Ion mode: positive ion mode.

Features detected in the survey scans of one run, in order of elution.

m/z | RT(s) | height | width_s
320.096 | 116 | 7.8e3 | 2
461.724 | 116 | 3.5e3 | 3
367.149 | 117 | 1.0e4 | 2
216.197 | 118 | 8.5e3 | 3
240.102 | 118 | 7.5e3 | 2
262.083 | 118 | 4.5e3 | 2
236.989 | 118 | 3.0e3 | 3
250.093 | 118 | 8.6e3 | 1
263.596 | 118 | 4.7e3 | 2
342.166 | 118 | 4.6e3 | 3
488.235 | 119 | 1.5e4 | 2
409.894 | 119 | 3.6e3 | 2
552.734 | 119 | 4.0e3 | 2
408.222 | 119 | 1.1e4 | 2
430.204 | 119 | 3.9e3 | 2
427.194 | 119 | 3.1e3 | 2
241.999 | 119 | 3.0e3 | 3
265.080 | 120 | 6.2e3 | 2
509.219 | 120 | 3.7e3 | 2
221.093 | 120 | 6.3e3 | 2
416.545 | 120 | 3.0e3 | 2
364.873 | 121 | 1.2e4 | 2
88.954 | 121 | 2.5e4 | 1
316.055 | 121 | 2.3e4 | 1
318.878 | 121 | 1.1e4 | 1
88.023 | 121 | 9.2e3 | 1
280.097 | 121 | 7.1e3 | 2
231.910 | 121 | 7.1e3 | 2
100.111 | 121 | 5.3e3 | 2
458.857 | 121 | 4.0e3 | 2
428.001 | 121 | 3.7e3 | 2
381.037 | 121 | 3.7e3 | 2
185.022 | 121 | 1.7e4 | 138
381.698 | 121 | 8.6e3 | 2
236.070 | 121 | 6.8e3 | 4
398.205 | 121 | 3.5e3 | 2
272.676 | 122 | 5.7e3 | 2
329.674 | 122 | 4.3e3 | 2
403.716 | 122 | 4.0e3 | 2
332.193 | 122 | 3.3e3 | 2
258.133 | 122 | 3.3e3 | 3
257.975 | 122 | 1.4e4 | 5
315.675 | 122 | 1.0e4 | 2
446.198 | 122 | 8.0e3 | 2
285.152 | 122 | 3.9e3 | 2
430.230 | 122 | 3.0e3 | 3
297.801 | 123 | 3.6e3 | 2
472.241 | 124 | 7.0e3 | 2
390.213 | 124 | 3.7e3 | 2
202.014 | 124 | 7.7e3 | 170
446.906 | 124 | 4.4e3 | 2
358.694 | 124 | 1.0e4 | 2
370.207 | 124 | 3.3e3 | 2
481.208 | 124 | 3.3e3 | 3
448.234 | 124 | 3.1e3 | 3
295.126 | 125 | 4.7e3 | 2
434.234 | 125 | 3.6e3 | 2
282.907 | 125 | 3.4e3 | 6
272.933 | 126 | 7.3e3 | 5
231.907 | 126 | 4.7e3 | 4
427.141 | 126 | 3.1e3 | 1
510.252 | 126 | 6.4e3 | 2
302.195 | 126 | 6.1e3 | 2
375.875 | 126 | 3.6e3 | 3
300.690 | 126 | 3.5e3 | 2
221.653 | 127 | 3.1e3 | 2
195.121 | 127 | 7.3e3 | 2
233.077 | 127 | 6.5e3 | 3
201.130 | 127 | 3.7e3 | 2
219.111 | 127 | 3.2e3 | 2
399.551 | 128 | 4.2e3 | 2
384.114 | 128 | 6.5e3 | 2
139.018 | 129 | 1.6e4 | 181
327.160 | 129 | 5.1e3 | 2
347.849 | 129 | 1.0e4 | 2
521.270 | 129 | 8.3e3 | 2
406.200 | 129 | 6.8e3 | 2
461.251 | 129 | 4.4e3 | 2
360.500 | 129 | 3.2e3 | 2
409.143 | 129 | 3.2e3 | 2
257.979 | 130 | 1.3e4 | 36
247.128 | 130 | 7.2e3 | 2
501.142 | 130 | 4.6e3 | 2
230.890 | 130 | 3.4e3 | 206
257.975 | 130 | 1.3e4 | 3
258.130 | 130 | 3.8e3 | 18
218.974 | 130 | 3.0e3 | 4
267.169 | 131 | 1.0e4 | 2
506.459 | 131 | 9.6e3 | 3
632.825 | 131 | 6.6e3 | 3
506.260 | 131 | 6.3e3 | 2
533.328 | 131 | 6.3e3 | 2
632.571 | 131 | 4.8e3 | 2
390.205 | 131 | 7.4e3 | 2
506.660 | 131 | 6.9e3 | 3
333.212 | 131 | 5.6e3 | 2
286.141 | 131 | 3.9e3 | 3
272.169 | 131 | 5.3e3 | 2
422.216 | 131 | 4.0e3 | 4
173.929 | 131 | 3.1e3 | 33
506.862 | 132 | 4.0e3 | 3
284.168 | 132 | 4.9e3 | 2
201.044 | 132 | 6.2e3 | 2
384.556 | 132 | 5.9e3 | 2
236.992 | 132 | 3.4e3 | 4
272.933 | 132 | 7.9e3 | 6
165.046 | 132 | 4.1e3 | 161
241.999 | 132 | 3.0e3 | 3
386.703 | 133 | 3.4e3 | 2
402.185 | 133 | 3.7e3 | 2
297.169 | 134 | 2.3e4 | 2
334.158 | 134 | 6.1e3 | 2
236.070 | 134 | 5.0e3 | 3
345.212 | 134 | 4.0e3 | 2
593.326 | 134 | 4.0e3 | 2
402.190 | 134 | 3.2e3 | 3
446.262 | 134 | 3.0e3 | 2
630.346 | 134 | 1.3e4 | 2
417.245 | 134 | 1.0e4 | 2
256.459 | 134 | 9.6e3 | 2
356.205 | 134 | 7.9e3 | 2
373.197 | 134 | 6.3e3 | 2
376.196 | 134 | 5.2e3 | 2
392.172 | 134 | 3.7e3 | 3
395.171 | 134 | 3.7e3 | 2
272.936 | 134 | 7.7e3 | 3
213.159 | 134 | 5.5e3 | 2
403.157 | 134 | 4.4e3 | 2
430.228 | 134 | 4.2e3 | 2
388.152 | 134 | 4.1e3 | 2
380.224 | 134 | 4.0e3 | 2
472.757 | 134 | 3.5e3 | 2
600.800 | 135 | 6.1e3 | 2
231.907 | 135 | 5.8e3 | 9
600.549 | 135 | 5.1e3 | 2
621.760 | 135 | 8.0e3 | 2
485.357 | 135 | 6.2e3 | 2
588.789 | 135 | 5.3e3 | 2
420.259 | 135 | 4.7e3 | 2
426.709 | 135 | 3.4e3 | 2
586.335 | 136 | 6.3e3 | 3
266.648 | 136 | 6.6e3 | 2
285.622 | 136 | 4.0e3 | 2
320.080 | 136 | 4.5e3 | 5
532.283 | 136 | 4.4e3 | 2
390.216 | 136 | 3.7e3 | 2
373.724 | 137 | 1.2e4 | 2
136.062 | 137 | 9.3e3 | 6
495.732 | 137 | 7.2e3 | 2
462.225 | 137 | 5.7e3 | 2
330.825 | 137 | 5.2e3 | 2
312.172 | 137 | 5.0e3 | 2
392.700 | 137 | 3.4e3 | 2
241.999 | 137 | 3.2e3 | 2
251.629 | 137 | 3.2e3 | 2
451.266 | 137 | 3.1e3 | 2
428.260 | 137 | 3.3e3 | 2
487.748 | 137 | 3.0e3 | 2
308.194 | 138 | 5.8e3 | 2
340.684 | 138 | 1.2e4 | 3
446.262 | 138 | 6.2e3 | 4
359.657 | 138 | 5.0e3 | 3
680.359 | 138 | 3.5e3 | 3
366.190 | 138 | 3.2e3 | 2
239.149 | 138 | 1.1e4 | 2
360.019 | 138 | 4.3e3 | 5
277.103 | 138 | 3.3e3 | 2
353.219 | 138 | 4.0e3 | 4
230.138 | 139 | 5.4e3 | 4
408.732 | 139 | 5.1e3 | 2
566.256 | 139 | 4.0e3 | 2
569.317 | 139 | 3.6e3 | 2
295.074 | 140 | 6.0e3 | 2
423.259 | 140 | 4.0e3 | 2
346.223 | 140 | 8.1e3 | 2
348.176 | 140 | 5.0e3 | 3
434.570 | 140 | 3.9e3 | 2
243.184 | 140 | 2.2e4 | 2
236.073 | 140 | 4.5e3 | 7
170.060 | 141 | 1.3e4 | 2
289.049 | 141 | 1.2e4 | 2
132.080 | 141 | 7.5e3 | 2
115.054 | 141 | 6.2e3 | 2
306.040 | 141 | 5.6e3 | 2
373.000 | 141 | 5.2e3 | 2
142.065 | 141 | 5.1e3 | 2
302.082 | 141 | 4.1e3 | 2
243.044 | 141 | 4.0e3 | 2
205.097 | 141 | 2.2e4 | 2
159.092 | 141 | 8.4e3 | 2
117.056 | 141 | 7.5e3 | 2
130.064 | 141 | 5.8e3 | 1
227.078 | 141 | 5.5e3 | 3
590.060 | 142 | 1.4e4 | 2
472.450 | 142 | 6.3e3 | 3
594.806 | 142 | 3.7e3 | 2
590.311 | 142 | 1.9e4 | 2
708.360 | 142 | 1.5e4 | 2
708.106 | 142 | 1.1e4 | 3
566.890 | 142 | 1.1e4 | 2
567.090 | 142 | 8.6e3 | 2
566.689 | 142 | 7.5e3 | 2
590.812 | 142 | 6.2e3 | 2
472.249 | 142 | 5.1e3 | 2
567.289 | 142 | 4.7e3 | 2
574.478 | 142 | 4.4e3 | 2
472.652 | 142 | 4.3e3 | 3
717.847 | 142 | 4.3e3 | 3
599.796 | 142 | 3.9e3 | 2
786.409 | 142 | 3.4e3 | 2
599.548 | 142 | 3.3e3 | 2
574.680 | 142 | 3.1e3 | 2
717.595 | 142 | 3.0e3 | 2
386.627 | 143 | 5.9e3 | 2
734.303 | 143 | 5.3e3 | 2
410.227 | 143 | 8.0e3 | 2
335.854 | 143 | 4.0e3 | 2
512.280 | 143 | 4.0e3 | 2
341.860 | 143 | 3.2e3 | 2
114.091 | 143 | 6.5e3 | 2
70.012 | 143 | 6.1e3 | 127
441.331 | 143 | 3.5e3 | 2
534.291 | 143 | 6.7e3 | 2
218.151 | 143 | 6.5e3 | 84
682.037 | 143 | 4.0e3 | 2
282.903 | 143 | 3.7e3 | 8
272.933 | 144 | 9.1e3 | 15
401.222 | 144 | 4.2e3 | 2
400.969 | 144 | 3.9e3 | 2
130.017 | 144 | 3.3e3 | 7
437.261 | 144 | 1.3e4 | 2
542.798 | 144 | 3.3e3 | 2
414.563 | 145 | 3.9e3 | 2
472.927 | 145 | 4.0e3 | 2
346.223 | 145 | 3.8e3 | 2
282.907 | 145 | 3.5e3 | 3
488.728 | 145 | 3.4e3 | 2
261.143 | 145 | 1.0e4 | 2
368.228 | 145 | 3.2e3 | 2
442.557 | 146 | 2.0e4 | 2
676.335 | 146 | 5.6e3 | 3
558.284 | 146 | 4.7e3 | 4
298.042 | 146 | 4.1e3 | 26
389.543 | 146 | 3.4e3 | 2
558.037 | 146 | 5.2e3 | 3
676.086 | 146 | 3.5e3 | 3
258.130 | 146 | 3.4e3 | 12
283.175 | 146 | 1.6e4 | 3
464.568 | 146 | 6.9e3 | 2
558.289 | 146 | 5.2e3 | 3
475.915 | 147 | 9.5e3 | 2
686.317 | 147 | 1.1e4 | 2
627.327 | 147 | 6.7e3 | 2
362.635 | 147 | 5.6e3 | 2
155.154 | 147 | 9.5e3 | 2
504.934 | 147 | 5.6e3 | 2
586.291 | 147 | 3.0e3 | 3
316.212 | 148 | 8.2e3 | 2
451.234 | 148 | 3.8e3 | 3
688.324 | 148 | 3.4e3 | 3
301.119 | 148 | 9.3e3 | 4
434.874 | 149 | 5.4e3 | 2
651.807 | 149 | 4.2e3 | 2
687.321 | 149 | 1.1e4 | 4
461.248 | 149 | 7.7e3 | 2
471.201 | 149 | 7.0e3 | 2
691.367 | 149 | 4.4e3 | 2
458.553 | 149 | 1.7e4 | 3
630.809 | 149 | 4.2e3 | 2
630.561 | 149 | 3.2e3 | 3
353.653 | 149 | 3.0e3 | 3
424.898 | 149 | 3.3e3 | 2
477.561 | 150 | 8.7e3 | 2
384.772 | 150 | 5.1e3 | 3
779.855 | 150 | 1.5e4 | 2
174.021 | 150 | 1.1e4 | 2
771.870 | 150 | 8.2e3 | 3
505.264 | 150 | 7.4e3 | 3
532.888 | 150 | 6.0e3 | 3
514.914 | 150 | 5.1e3 | 2
507.590 | 150 | 4.8e3 | 3
798.829 | 150 | 3.6e3 | 3
790.845 | 150 | 3.1e3 | 3
520.906 | 150 | 8.4e3 | 3
274.965 | 150 | 4.7e3 | 29
379.709 | 151 | 3.5e3 | 2
362.889 | 151 | 2.6e4 | 2
280.098 | 151 | 9.0e3 | 2
188.918 | 151 | 8.7e3 | 1
88.022 | 151 | 7.4e3 | 1
429.255 | 151 | 7.0e3 | 2
120.081 | 151 | 6.5e3 | 2
100.112 | 151 | 5.8e3 | 2
229.143 | 151 | 3.4e3 | 4
269.126 | 151 | 1.8e4 | 2
188.068 | 151 | 4.5e3 | 3
445.241 | 151 | 4.1e3 | 2
129.979 | 151 | 3.2e3 | 9
585.370 | 152 | 1.2e4 | 2
271.916 | 152 | 4.3e3 | 62
293.190 | 152 | 3.8e3 | 2
285.100 | 152 | 3.1e3 | 3
279.092 | 152 | 7.0e3 | 39
388.681 | 152 | 4.5e3 | 2
392.926 | 152 | 2.5e4 | 2
784.343 | 152 | 1.5e4 | 2
535.881 | 152 | 1.2e4 | 2
517.908 | 152 | 1.1e4 | 2
253.059 | 152 | 8.3e3 | 3
776.360 | 152 | 7.8e3 | 2
402.162 | 152 | 6.0e3 | 2
530.556 | 152 | 5.7e3 | 2
402.413 | 152 | 5.4e3 | 2
803.316 | 152 | 5.3e3 | 2
548.528 | 152 | 5.3e3 | 2
488.282 | 152 | 5.2e3 | 2
490.209 | 152 | 5.0e3 | 2
388.934 | 152 | 4.8e3 | 2
528.555 | 152 | 4.7e3 | 2
795.332 | 152 | 4.5e3 | 2
617.326 | 152 | 4.0e3 | 2
389.180 | 152 | 4.0e3 | 2
521.733 | 152 | 3.1e3 | 2
437.753 | 153 | 1.1e4 | 2
456.728 | 153 | 5.8e3 | 2
393.428 | 153 | 3.8e3 | 2
737.844 | 153 | 3.5e3 | 2
874.493 | 153 | 3.1e3 | 2
396.870 | 153 | 1.7e4 | 2
820.901 | 153 | 7.2e3 | 2
594.803 | 153 | 6.5e3 | 2
517.772 | 153 | 5.2e3 | 3
560.254 | 153 | 4.9e3 | 3
304.820 | 153 | 3.6e3 | 2
130.017 | 153 | 3.0e3 | 7
130.158 | 153 | 5.6e3 | 3
588.776 | 153 | 5.4e3 | 2
588.524 | 153 | 4.6e3 | 2
656.323 | 153 | 3.9e3 | 2
327.200 | 154 | 2.2e4 | 2
344.227 | 154 | 1.7e4 | 2
507.283 | 154 | 5.0e3 | 2
365.156 | 154 | 3.2e3 | 2
147.091 | 154 | 5.3e3 | 2
481.222 | 154 | 3.1e3 | 2
415.560 | 155 | 3.2e3 | 2
547.760 | 155 | 4.2e3 | 2
464.243 | 155 | 3.7e3 | 2
358.206 | 155 | 3.8e3 | 2
471.596 | 156 | 8.5e3 | 2
386.732 | 156 | 6.2e3 | 2
554.286 | 156 | 7.8e3 | 2
583.277 | 156 | 6.2e3 | 2
246.170 | 156 | 5.3e3 | 3
461.269 | 156 | 4.1e3 | 2
394.852 | 156 | 5.4e3 | 3
993.704 | 156 | 4.1e3 | 3
710.078 | 157 | 1.4e4 | 2
709.935 | 157 | 1.4e4 | 2
828.086 | 157 | 1.3e4 | 2
709.792 | 157 | 1.1e4 | 2
828.424 | 157 | 8.4e3 | 3
710.363 | 157 | 6.5e3 | 2
621.319 | 157 | 5.8e3 | 2
452.730 | 157 | 4.8e3 | 3
993.504 | 157 | 4.7e3 | 2
827.758 | 157 | 3.7e3 | 2
710.509 | 157 | 3.4e3 | 3
448.188 | 157 | 2.1e4 | 2
671.780 | 157 | 1.1e4 | 3
710.222 | 157 | 1.1e4 | 3
827.921 | 157 | 1.1e4 | 2
516.288 | 157 | 6.4e3 | 2
460.837 | 157 | 6.0e3 | 2
621.445 | 157 | 5.5e3 | 2
663.795 | 157 | 5.0e3 | 1
709.649 | 157 | 4.8e3 | 2
621.571 | 157 | 4.0e3 | 2
621.194 | 157 | 3.8e3 | 2
690.750 | 157 | 3.8e3 | 2
828.755 | 157 | 3.5e3 | 2
993.306 | 157 | 3.4e3 | 2
207.148 | 157 | 2.2e4 | 2
399.522 | 157 | 3.2e3 | 2
605.328 | 158 | 6.7e3 | 2
403.892 | 158 | 4.6e3 | 2
498.779 | 158 | 4.5e3 | 2
383.896 | 158 | 1.5e4 | 2
442.587 | 158 | 1.5e4 | 3
663.379 | 158 | 5.5e3 | 2
608.313 | 158 | 4.8e3 | 2
664.374 | 158 | 4.1e3 | 2
336.244 | 158 | 4.0e3 | 2
498.529 | 158 | 4.0e3 | 2
177.138 | 158 | 3.9e3 | 5
430.262 | 158 | 3.5e3 | 2
434.235 | 158 | 3.2e3 | 3
575.340 | 158 | 1.0e4 | 2
586.331 | 158 | 4.4e3 | 2
733.843 | 159 | 4.2e3 | 2
